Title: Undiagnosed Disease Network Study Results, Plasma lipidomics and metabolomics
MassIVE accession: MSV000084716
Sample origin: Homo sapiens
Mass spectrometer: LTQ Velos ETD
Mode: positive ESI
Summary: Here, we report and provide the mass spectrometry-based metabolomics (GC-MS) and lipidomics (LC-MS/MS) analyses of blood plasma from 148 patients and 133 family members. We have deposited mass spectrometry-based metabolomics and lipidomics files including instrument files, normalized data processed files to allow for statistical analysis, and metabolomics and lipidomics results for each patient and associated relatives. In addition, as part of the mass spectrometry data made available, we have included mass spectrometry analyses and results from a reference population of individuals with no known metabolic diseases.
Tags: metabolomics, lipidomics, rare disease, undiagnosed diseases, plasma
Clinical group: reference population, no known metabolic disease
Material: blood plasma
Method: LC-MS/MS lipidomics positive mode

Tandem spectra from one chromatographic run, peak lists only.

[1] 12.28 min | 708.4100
262.9492 19
307.2200 19
408.2153 23
421.2169 21
435.4941 20
578.3927 59
587.2098 24
620.6377 25
621.4182 81
623.2877 24
648.4586 58
650.4235 55
663.6095 46
672.6017 27
681.1130 29
689.3157 24
690.3822 100
691.5123 94

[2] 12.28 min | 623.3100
147.1168 11
148.1201 6
189.1637 4
190.1671 3
223.0517 3
239.0468 3
244.9974 11
295.1093 4
296.1126 4
321.0281 5
377.0912 9
378.0947 9
433.1536 54
434.1571 79
435.1595 16
510.1879 3
566.2507 4
623.3161 100

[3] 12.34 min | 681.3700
123.0413 23
133.0858 7
137.0570 11
181.0821 7
193.0823 9
195.0997 7
209.0775 8
223.0938 7
237.1103 7
250.2534 9
251.0861 6
262.2524 100
263.2560 32
280.2634 8
281.0974 5
337.1714 6
351.1723 6
622.3132 12

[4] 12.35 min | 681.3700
262.2926 67
437.2291 32
500.5854 89
501.5907 41
507.3166 25
518.5296 23
519.4846 29
551.2982 76
593.4554 41
607.4533 24
621.3885 71
622.3003 100
623.3212 49
662.6667 26
663.4828 80
664.4415 35
672.4338 22
673.1348 30

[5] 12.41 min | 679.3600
321.1194 13
335.2903 15
407.1432 13
433.2931 13
459.2751 15
475.2148 13
493.4412 17
549.3791 51
565.3266 18
581.1364 14
591.4269 21
618.8030 19
619.5430 32
621.2712 30
643.2159 13
660.8608 22
661.5166 95
662.5882 100

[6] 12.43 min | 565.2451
104.1067 100
105.1097 6
124.9993 4
133.0858 4
159.0813 3
184.0731 20
215.1416 5
223.0517 11
271.2053 6
279.1144 8
335.1779 3
427.3412 2
453.1229 8
509.1860 11
565.2414 11

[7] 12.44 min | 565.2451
215.1226 6
241.2721 6
271.2249 9
279.1349 8
321.1783 6
335.2169 15
435.2723 16
449.0598 6
451.3734 8
453.1946 7
477.3189 7
505.3488 29
507.3647 15
509.1871 99
521.3630 7
546.4515 18
547.3931 100
548.4350 36

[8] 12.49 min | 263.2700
132.1518 100
217.1044 2
245.1918 21

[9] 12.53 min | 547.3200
275.1611 7
295.2267 11
417.3501 20
433.0945 7
445.2290 6
459.2913 16
485.3954 7
487.2935 26
489.2722 15
501.4533 7
503.3157 6
511.4969 9
512.3702 14
515.4874 6
528.7713 30
529.4966 100
530.3269 47
538.2662 7

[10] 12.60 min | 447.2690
99.0720 20
113.0592 14
115.0793 12
123.0656 17
141.1190 22
157.1566 13
169.1518 27
204.1103 11
289.1838 13
290.1553 19
318.2033 31
388.1362 11
403.3566 14
413.1255 31
429.4016 24
430.3921 49
431.2650 100
439.7100 12

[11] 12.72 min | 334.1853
97.1025 36
101.0578 19
111.0506 11
113.1051 26
115.0942 19
123.0843 17
131.0644 8
149.1047 14
155.1233 11
157.1309 11
169.1373 29
171.1476 17
204.1291 10
257.0318 7
274.3033 11
299.1721 21
316.2407 50
317.1575 100

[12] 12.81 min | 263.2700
132.1537 100
203.1370 2
205.2591 2
217.1602 3
245.1875 26

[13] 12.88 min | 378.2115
101.1214 28
109.0968 11
113.0322 17
115.1296 40
121.0813 9
141.0607 20
155.1279 10
157.0971 25
171.1242 11
191.2250 11
248.2669 31
318.2101 9
332.3551 10
342.2237 9
343.2774 10
359.3086 10
360.2706 100
361.2638 67

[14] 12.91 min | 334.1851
97.0576 42
99.0978 19
109.0855 19
111.1239 15
113.1550 19
115.0958 18
149.1223 14
157.0686 22
167.1293 16
169.0246 23
171.1194 30
215.2373 14
259.1084 12
276.1310 14
299.2003 14
306.2628 11
316.2318 68
317.1542 100

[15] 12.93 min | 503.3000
265.3192 7
286.2643 7
311.2135 7
371.3493 12
373.2213 10
389.2807 8
403.1492 7
415.2424 17
443.3262 17
445.2860 22
457.3777 7
459.3892 7
467.4296 12
468.3630 9
471.4661 15
484.4529 16
485.3889 100
486.3795 58

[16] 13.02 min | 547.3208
361.2967 5
393.4400 7
417.3348 17
433.2879 5
435.3494 6
447.3608 5
459.3172 12
473.0659 5
485.4264 6
487.2180 17
489.3307 14
503.3171 9
511.2833 11
512.3232 6
528.5778 50
529.4708 100
530.3722 54
538.8879 7

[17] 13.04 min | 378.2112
97.1273 26
99.0532 37
111.0880 23
113.0506 25
115.1312 26
123.0755 13
141.1454 19
157.0486 27
171.1254 10
195.2262 7
231.1088 10
248.1676 19
318.1178 16
320.2250 8
343.1613 15
359.3883 18
360.2837 100
361.1910 53

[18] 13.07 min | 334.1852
97.0532 38
101.1235 31
111.0735 10
115.1004 22
123.1183 14
131.1003 14
148.9869 22
155.1896 8
157.0342 18
169.1343 23
171.1713 31
215.2232 23
243.0769 10
274.2593 20
298.2409 8
299.1159 24
316.2269 83
317.2371 100

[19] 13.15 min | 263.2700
132.1288 100
146.1369 3
203.0804 2
217.1393 2
227.2000 2
245.1666 22

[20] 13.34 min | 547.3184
353.2732 5
389.2181 5
405.3633 5
417.2138 17
447.2922 5
459.2579 13
471.3850 6
473.3986 6
487.3124 18
489.2104 15
501.3546 7
503.2928 5
511.4902 9
512.3892 11
528.5349 17
529.4359 100
530.3123 44
538.7462 8

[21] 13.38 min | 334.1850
97.1185 27
101.1132 19
111.1315 18
113.1044 16
115.1321 18
131.0024 12
149.1902 10
157.0975 12
167.1529 9
169.1804 18
171.1581 33
204.1926 10
215.1312 12
276.1969 9
299.2598 18
315.3188 11
316.2291 61
317.1500 100

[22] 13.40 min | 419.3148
109.1010 6
123.0806 8
123.1171 6
137.1328 3
149.0231 100
151.1484 4
331.2247 4
360.8397 8
401.3029 5
419.3095 52

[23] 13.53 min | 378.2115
97.0634 48
99.0902 65
101.0718 32
109.0786 11
113.0714 33
115.0730 53
123.0867 26
141.1364 27
155.1468 13
157.0890 63
171.0988 9
248.2021 20
318.2871 17
336.1534 12
343.2388 14
359.4359 12
360.3081 100
361.1646 73

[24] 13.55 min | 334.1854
97.1273 26
99.1379 13
101.1334 29
111.1220 12
113.1402 22
115.1232 20
149.0598 15
155.1562 13
157.1438 19
167.1675 12
169.1799 37
170.9871 16
215.1650 24
243.1751 11
274.2007 17
299.1335 13
316.2276 80
317.1404 100

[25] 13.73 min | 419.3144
71.0359 8
113.1290 7
127.1025 69
141.1593 7
149.0266 13
261.1019 8
275.1179 100
289.0993 9
293.1766 27
307.1492 4
331.2598 5
359.2234 8
363.2576 7
373.2275 5
383.2875 5
401.2868 40
402.3173 9
419.3185 78

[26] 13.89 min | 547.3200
341.2763 5
343.1274 5
357.1061 6
399.0235 7
417.1309 16
447.0918 7
459.3671 9
473.3180 7
485.3862 7
487.2833 20
489.3488 13
501.4320 5
503.2027 9
511.3598 10
512.4280 6
529.3079 100
530.3683 44
538.6492 5

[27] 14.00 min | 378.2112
95.1306 6
97.0389 15
99.0260 32
111.0068 14
113.0728 18
115.0454 16
123.0320 14
137.0523 7
141.0773 9
155.1303 6
157.1305 17
248.1479 20
315.2221 8
318.0494 18
359.3842 7
360.2505 40
361.1392 33
378.2081 100

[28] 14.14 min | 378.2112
95.0951 19
97.0859 66
99.0688 70
101.0430 24
111.0608 42
113.0006 47
115.0205 57
123.0981 42
141.0589 47
154.9490 28
157.0209 50
248.1782 48
318.1445 44
342.4171 17
343.2789 30
359.3688 17
360.2778 100
361.2204 95

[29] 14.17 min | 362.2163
97.0493 11
99.1185 23
101.1216 11
113.0247 14
115.0241 7
123.0971 9
137.1360 5
140.9987 5
157.0361 16
181.1871 5
215.1795 4
299.0166 4
302.1616 7
320.2851 4
326.2586 5
327.2036 12
344.3446 39
345.1795 100

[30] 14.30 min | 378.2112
85.0920 12
97.0433 36
99.0205 52
101.0543 28
111.0238 22
113.0445 28
114.1184 23
115.0735 41
123.1245 31
141.1478 22
155.1282 12
157.0218 41
248.1608 38
318.1966 18
342.2675 17
343.3020 24
360.3072 100
361.2736 73

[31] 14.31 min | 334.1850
97.0564 34
99.1067 17
109.1348 15
110.9865 14
113.0586 18
115.0854 20
141.1694 16
149.1016 18
157.1280 12
167.1984 18
169.0643 21
171.0668 34
215.1300 14
274.2085 27
299.1177 29
306.0913 14
316.3312 75
317.1885 100

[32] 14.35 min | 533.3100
343.1518 7
375.1717 8
403.2426 26
419.2504 9
445.2755 12
457.3203 8
459.2944 11
471.3978 9
473.3125 27
475.3329 22
487.3527 11
497.3950 17
498.3302 10
515.3364 100
516.3357 39
521.7993 7
524.8157 48
525.4934 9

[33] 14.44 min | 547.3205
262.2810 30
263.3270 6
264.3080 6
415.2188 6
417.2035 17
433.4036 6
435.3030 6
459.4579 7
487.2393 26
489.2780 13
501.1925 8
511.5062 6
512.3228 6
516.5258 6
528.5687 42
529.4735 100
530.4015 31
538.6466 11

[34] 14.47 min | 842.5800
392.2723 22
410.2148 21
538.3392 21
598.4447 19
624.4133 17
684.5519 24
702.6243 67
711.4693 21
712.5610 55
722.8776 20
768.5857 40
779.4907 21
782.4402 44
783.4162 44
784.3625 18
807.6108 23
824.5313 100
825.5009 77

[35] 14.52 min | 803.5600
203.1091 6
204.1285 4
219.1369 100
220.1140 81
221.1474 20
561.2795 3
562.2350 3
673.4278 3
729.5588 8
730.4612 13
784.5195 6
785.6724 23
786.5043 68

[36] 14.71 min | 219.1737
81.1003 3
98.0851 3
121.0045 8
137.0977 5
145.1644 4
149.1258 5
159.0515 37
161.2047 10
163.1692 14
173.1774 10
177.1516 37
177.9787 4
189.1096 2
191.2061 26
201.1054 100
202.0287 5

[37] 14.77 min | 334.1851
97.0609 28
99.0499 16
111.1105 12
113.1228 19
115.1148 22
123.0754 15
131.1281 18
140.9622 16
149.1332 16
157.1049 15
167.0485 16
169.1573 29
171.1130 33
215.2068 20
274.2860 12
299.2862 15
316.2354 78
317.1359 100

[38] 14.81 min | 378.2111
95.0768 15
97.0802 54
99.0400 74
101.1303 14
111.1042 38
113.0805 33
115.0547 51
123.0817 35
141.0715 27
155.0872 12
157.1133 49
231.1727 13
248.2358 37
318.2912 37
342.3513 13
343.1548 26
360.2541 80
361.1754 100

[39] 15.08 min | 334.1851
97.0838 43
109.0636 14
111.0702 12
113.0947 16
115.0625 23
123.1132 13
127.1210 9
141.0917 9
149.1433 13
157.0845 21
167.0218 12
169.1156 29
171.1394 31
215.1989 12
298.3072 11
299.1256 10
316.1827 69
317.2129 100

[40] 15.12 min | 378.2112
95.1203 16
97.0801 45
99.0215 67
101.1406 41
111.1300 38
113.0946 39
123.1482 28
141.0576 29
155.1963 14
156.9827 49
248.1416 45
290.2892 22
318.2989 26
320.2945 15
342.3915 16
343.2331 18
360.3303 100
361.2001 81

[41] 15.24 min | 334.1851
97.0871 43
109.1205 21
113.1371 35
115.1445 32
123.1139 19
126.9535 9
131.1264 12
149.1379 13
157.1426 27
169.1480 34
171.1472 32
204.1789 14
215.2180 11
274.3162 14
299.2232 22
306.3348 11
316.2582 76
317.2236 100

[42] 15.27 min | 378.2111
97.0308 35
99.1159 55
113.1454 33
115.1252 52
123.1587 18
130.9972 15
141.1100 26
142.1130 18
157.0703 42
171.1081 13
231.1601 17
248.1684 29
289.1321 15
318.0928 38
319.2413 14
343.1521 21
360.2266 93
361.1675 100

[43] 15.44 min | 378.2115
97.0669 26
99.0832 55
101.1139 21
113.1488 36
115.0683 37
131.1303 12
141.1432 27
155.1353 13
157.0970 35
159.1062 11
171.1446 10
248.2071 34
318.2366 17
332.3516 12
343.3065 28
359.2939 18
360.2780 100
361.2585 84

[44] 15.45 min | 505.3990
300.2766 8
335.2932 10
375.2640 14
391.3167 9
405.4093 8
417.1813 14
420.9500 8
429.4422 9
443.4951 10
445.3652 37
447.0916 28
459.4400 8
461.3645 11
469.4305 24
470.3104 15
487.5037 100
488.4802 31
497.0949 15

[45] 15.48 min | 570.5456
135.0646 9
137.0525 6
149.1232 6
225.1858 47
254.3072 19
271.3188 8
272.2882 100
328.3444 17
496.5441 16
552.5095 11
553.3989 39

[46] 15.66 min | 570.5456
123.1505 5
135.1240 7
149.0845 5
225.2188 43
254.3206 20
272.3056 100
496.4820 12
514.6870 5
552.4609 5
553.4692 30

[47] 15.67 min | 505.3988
319.3364 6
345.3008 5
363.3079 5
373.2884 8
375.3170 9
405.3791 6
417.1881 6
418.3989 5
429.3967 5
445.2967 19
446.3552 9
447.4913 14
459.4621 14
461.3233 9
469.4842 7
487.3136 100
488.3056 37
496.4645 9

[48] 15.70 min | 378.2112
95.0041 20
97.1332 42
99.0299 81
111.1227 28
113.0685 49
115.1532 56
123.1584 33
139.1313 19
141.1428 22
151.1978 16
157.1684 53
248.1960 50
290.2078 15
318.2087 28
342.4151 18
343.2432 36
360.2757 100
361.2175 95

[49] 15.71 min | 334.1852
97.0769 28
99.0491 26
101.0719 31
111.1280 11
113.0669 22
123.1559 17
139.1508 9
149.1447 16
157.1302 27
167.1887 17
171.1549 28
204.1754 13
215.2064 20
274.3145 18
298.2397 12
299.0739 19
316.2414 87
317.1666 100

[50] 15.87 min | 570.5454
135.1360 15
149.1962 11
225.2283 100
254.2994 46
328.3921 37
496.5006 27
513.1951 12
514.3660 67
553.4926 19

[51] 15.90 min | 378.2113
85.0835 16
97.0360 43
98.9904 65
101.0941 28
111.1047 32
113.0756 50
115.0774 45
123.1438 22
141.1237 22
157.1340 51
248.1838 39
311.2759 18
318.1496 15
320.2057 14
343.3164 21
359.4075 19
360.2437 97
361.2004 100

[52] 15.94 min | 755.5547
124.9997 3
184.0731 100
185.0767 12
514.4581 3
570.5461 15
638.4501 3

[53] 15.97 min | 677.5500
184.0731 100
185.0767 27
186.0774 11

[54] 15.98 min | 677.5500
184.0528 100
185.0391 28
186.0308 10
658.6508 4
659.5693 12

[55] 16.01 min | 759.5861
281.0512 36
282.0914 24
428.9635 39
429.9771 20
503.2870 38
504.1388 33
574.7023 20
619.4052 23
629.4194 71
697.5160 23
699.0041 26
699.8041 84
700.5273 100
701.5140 63
724.6127 23
729.5784 24
741.6288 91
742.5375 52

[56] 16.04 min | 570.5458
135.1413 20
137.1521 11
149.1960 11
225.2419 100
254.2982 40
328.3720 37
553.4789 11

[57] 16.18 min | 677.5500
184.0384 100
185.0441 29
186.0300 14
547.2618 4
617.3939 4
619.4328 2
659.4604 22

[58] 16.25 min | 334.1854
99.1209 17
101.0952 33
111.0704 16
113.0333 25
115.0882 27
123.1275 11
149.1241 18
157.1023 31
167.1202 23
169.1514 22
171.0945 41
215.2061 36
220.1369 10
274.2238 15
292.1440 10
298.9244 37
316.1919 100
317.2544 88

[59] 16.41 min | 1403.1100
683.6490 2
701.6545 100
702.6333 32
715.6860 4
884.7269 73
885.7299 28

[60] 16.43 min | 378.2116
99.0396 66
101.0733 23
115.1419 50
123.1020 30
127.1455 10
137.1438 17
141.1872 40
142.1745 17
157.1474 66
231.1971 16
248.1749 39
290.1081 16
318.0516 23
320.1681 9
343.2085 15
360.3243 100
361.1721 94
369.0335 32

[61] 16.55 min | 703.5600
184.0480 100
185.0261 27
186.0412 10
684.6729 6
685.6304 13
686.5797 2

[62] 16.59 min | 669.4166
253.1802 14
283.3124 39
311.3752 51
323.2504 16
367.1742 15
383.1821 15
423.2539 20
425.2214 26
437.2724 18
439.3080 16
481.1658 20
537.2614 16
539.3016 48
581.3687 36
609.3898 45
611.5168 100
651.5083 55
652.5450 22

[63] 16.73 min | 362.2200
97.0676 19
101.0555 14
111.0705 10
113.0619 21
115.1108 10
123.1477 9
141.1494 6
157.0969 16
181.2000 13
232.2210 10
243.2354 7
287.2337 6
302.2325 14
303.1724 6
327.2603 18
344.3251 44
345.1913 100
353.3611 29

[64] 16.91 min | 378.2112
99.0454 68
101.1232 20
109.1253 17
111.0379 25
113.0895 36
115.1329 56
123.1226 31
137.1162 17
141.0396 24
155.1281 17
157.1517 39
231.0514 12
248.2246 28
318.1926 32
334.3393 13
343.2393 32
360.3431 100
361.3174 95

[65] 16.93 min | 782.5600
184.0292 100
185.0091 19
186.0187 5

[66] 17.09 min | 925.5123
280.9727 24
298.9838 22
341.3047 50
343.1938 100
361.2732 9
399.2203 18
459.2181 13
477.2278 14
479.1863 16
547.2330 6
567.2009 6
585.2132 4
621.2704 5
639.2808 9
641.2396 4
659.2497 8
781.4671 11
925.5107 45

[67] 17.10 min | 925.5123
298.9849 30
341.3209 29
343.1940 100
399.2179 21
459.2922 12
479.2211 65
533.3002 13
547.2914 12
567.2183 51
585.2504 72
621.3439 50
639.3447 11
641.3770 33
665.5391 75
683.5426 58
763.5338 13
781.5659 25
907.6316 33

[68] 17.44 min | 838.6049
502.4484 3
653.6068 100
778.5663 11
779.6504 3
780.6264 16

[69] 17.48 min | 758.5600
184.0558 100
185.0264 21
186.0426 7
698.5640 2
699.4907 3

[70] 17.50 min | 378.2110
95.1148 16
97.0843 46
99.0730 61
111.0755 42
115.0866 47
123.1376 23
141.1173 28
142.1053 15
155.1560 12
157.1189 47
195.1615 14
248.1336 30
318.3035 24
342.3624 12
343.2576 12
359.2352 33
360.2978 100
361.2589 85

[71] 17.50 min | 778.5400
146.9818 54
184.0733 2
465.2376 3
573.4869 31
595.4693 100
596.4778 2
719.4615 50
778.5344 28

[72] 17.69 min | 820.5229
162.9554 100
184.0730 6
319.1937 7
542.2911 4
599.5026 17
637.4597 3
761.4484 52
820.5173 22

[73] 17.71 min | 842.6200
464.4091 7
502.3737 6
600.2722 7
659.4253 2
745.5049 3
771.4665 5
782.5676 6
783.5403 12
784.6508 22
793.4800 4
804.5977 100
805.6983 23
806.5884 4
807.6114 2
824.7803 7
825.7042 3
828.6456 2

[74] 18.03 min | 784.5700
184.0603 100
185.0562 16
186.0390 3
724.5822 15
725.5901 12
